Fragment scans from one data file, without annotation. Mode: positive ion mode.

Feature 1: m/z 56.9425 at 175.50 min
(55.935, 999), (56.069, 6), (56.943, 315), (56.966, 220)

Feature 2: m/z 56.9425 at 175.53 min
(55.935, 999), (56.942, 203), (56.965, 190), (57.046, 9)

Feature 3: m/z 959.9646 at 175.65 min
(873.624, 284), (877.472, 236), (959.961, 999)

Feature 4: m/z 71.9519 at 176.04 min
(40.129, 44), (42.035, 337), (55.017, 83), (55.054, 305), (55.935, 913), (55.955, 59), (57.058, 535), (57.331, 37), (71.951, 999)

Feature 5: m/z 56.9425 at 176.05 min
(42.033, 31), (56.942, 999)

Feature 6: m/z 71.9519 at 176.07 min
(42.034, 59), (43.053, 23), (44.050, 121), (55.054, 374), (55.935, 418), (57.057, 403), (71.952, 999)

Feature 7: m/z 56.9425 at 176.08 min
(55.935, 999), (56.942, 366), (56.965, 178)

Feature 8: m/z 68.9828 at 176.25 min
(40.988, 999), (41.039, 274), (42.033, 358), (49.081, 229), (68.984, 52)

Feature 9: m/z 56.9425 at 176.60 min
(55.935, 999), (56.049, 32), (56.942, 213), (56.965, 110)

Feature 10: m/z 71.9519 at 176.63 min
(43.042, 150), (44.048, 166), (55.054, 271), (55.934, 189), (56.049, 332), (57.058, 809), (70.064, 127), (71.951, 999)

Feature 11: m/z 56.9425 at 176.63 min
(55.935, 999), (55.967, 7), (56.942, 174), (56.965, 335)

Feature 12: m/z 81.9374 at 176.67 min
(54.034, 633), (55.935, 999)

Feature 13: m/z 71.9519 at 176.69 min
(42.259, 58), (44.050, 856), (55.055, 489), (55.935, 454), (55.958, 102), (56.051, 88), (56.207, 41), (57.058, 999), (71.953, 306)

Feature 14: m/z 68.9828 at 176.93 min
(41.038, 999), (42.042, 249)

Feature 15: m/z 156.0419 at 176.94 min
(51.940, 240), (68.937, 174), (81.071, 999), (81.097, 74), (85.947, 799), (87.001, 590), (93.973, 102), (96.936, 485), (156.042, 200)

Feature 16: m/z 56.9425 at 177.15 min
(55.935, 999), (56.001, 6), (56.942, 300), (56.965, 295)

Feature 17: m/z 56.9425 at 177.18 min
(42.033, 62), (56.942, 999)

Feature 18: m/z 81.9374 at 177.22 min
(54.034, 999), (54.056, 54), (55.056, 980)

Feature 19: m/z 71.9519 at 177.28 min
(40.369, 51), (42.033, 250), (43.029, 174), (44.050, 167), (55.054, 626), (55.934, 202), (57.058, 752), (58.055, 90), (71.952, 999)

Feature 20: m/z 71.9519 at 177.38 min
(40.154, 61), (41.039, 371), (42.034, 228), (44.015, 248), (44.049, 43), (55.055, 783), (55.081, 36), (55.934, 733), (56.049, 439), (57.058, 710), (57.392, 63), (70.064, 136), (71.951, 999)

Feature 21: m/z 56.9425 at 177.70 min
(51.984, 29), (56.942, 999)

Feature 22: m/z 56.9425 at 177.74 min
(55.935, 999), (56.049, 25), (56.942, 302), (56.965, 203), (57.045, 28)

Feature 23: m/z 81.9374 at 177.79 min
(40.987, 914), (49.986, 551), (65.037, 582), (67.040, 999)

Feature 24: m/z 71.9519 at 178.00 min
(42.034, 108), (43.055, 25), (55.054, 302), (55.935, 325), (56.049, 17), (56.257, 32), (57.057, 327), (71.951, 999)

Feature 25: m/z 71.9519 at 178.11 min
(41.038, 72), (42.034, 204), (44.049, 111), (55.055, 113), (55.936, 39), (56.049, 152), (57.058, 443), (71.953, 999)

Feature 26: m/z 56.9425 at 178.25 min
(55.935, 999), (55.970, 20), (56.942, 241), (56.965, 225), (57.045, 17)

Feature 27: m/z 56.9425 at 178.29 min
(55.935, 999), (56.050, 44), (56.942, 234), (56.965, 187)

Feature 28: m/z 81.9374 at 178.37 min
(40.988, 999), (56.964, 486), (65.965, 183), (66.040, 440)

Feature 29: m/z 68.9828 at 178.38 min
(40.988, 635), (41.039, 635), (42.034, 999), (42.055, 57), (50.988, 486), (52.940, 855), (54.937, 155), (62.482, 47), (65.965, 150)

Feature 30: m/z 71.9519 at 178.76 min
(42.034, 890), (44.048, 418), (55.055, 183), (55.935, 284), (55.957, 935), (55.978, 44), (56.051, 467), (57.057, 780), (57.153, 62), (58.063, 255), (70.064, 268), (71.952, 999)

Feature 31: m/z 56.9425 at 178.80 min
(41.026, 61), (42.033, 95), (56.942, 999)

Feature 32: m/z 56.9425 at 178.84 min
(55.935, 999), (56.049, 35), (56.174, 15), (56.943, 370), (56.965, 229)

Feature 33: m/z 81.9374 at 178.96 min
(49.988, 211), (55.056, 999), (79.054, 106)

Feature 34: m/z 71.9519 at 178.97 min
(42.034, 278), (44.049, 250), (53.038, 51), (55.055, 437), (55.934, 260), (55.958, 215), (56.050, 204), (57.058, 650), (71.952, 999)

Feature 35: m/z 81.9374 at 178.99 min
(40.986, 190), (41.038, 672), (53.038, 999), (53.066, 85)

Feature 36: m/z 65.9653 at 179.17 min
(65.036, 29), (65.965, 999)

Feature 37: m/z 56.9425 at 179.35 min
(42.035, 20), (56.942, 999)

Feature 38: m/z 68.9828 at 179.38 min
(40.986, 350), (41.039, 999), (42.034, 793), (49.989, 651), (55.937, 364), (65.965, 444), (66.216, 188)

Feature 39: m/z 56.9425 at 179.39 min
(55.935, 999), (56.042, 8), (56.074, 9), (56.941, 227), (56.965, 207)

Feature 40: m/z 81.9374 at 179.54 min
(40.987, 999), (54.041, 74), (79.940, 972)

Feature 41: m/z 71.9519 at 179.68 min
(42.034, 416), (44.050, 429), (55.054, 257), (55.957, 33), (56.049, 221), (56.316, 20), (56.451, 24), (57.058, 210), (57.297, 26), (71.952, 999)

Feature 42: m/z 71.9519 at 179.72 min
(40.064, 78), (40.987, 136), (43.953, 142), (44.050, 288), (55.055, 143), (55.932, 175), (55.957, 291), (56.050, 133), (57.057, 983), (71.953, 999)

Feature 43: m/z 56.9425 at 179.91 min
(42.034, 46), (54.595, 70), (56.942, 999)

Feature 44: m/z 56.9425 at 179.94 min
(42.034, 90), (56.943, 999)

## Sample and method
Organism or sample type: Homo sapiens
MS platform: 6545 Q-TOF LC/MS
Sample: dose: 20 uL injection
Project: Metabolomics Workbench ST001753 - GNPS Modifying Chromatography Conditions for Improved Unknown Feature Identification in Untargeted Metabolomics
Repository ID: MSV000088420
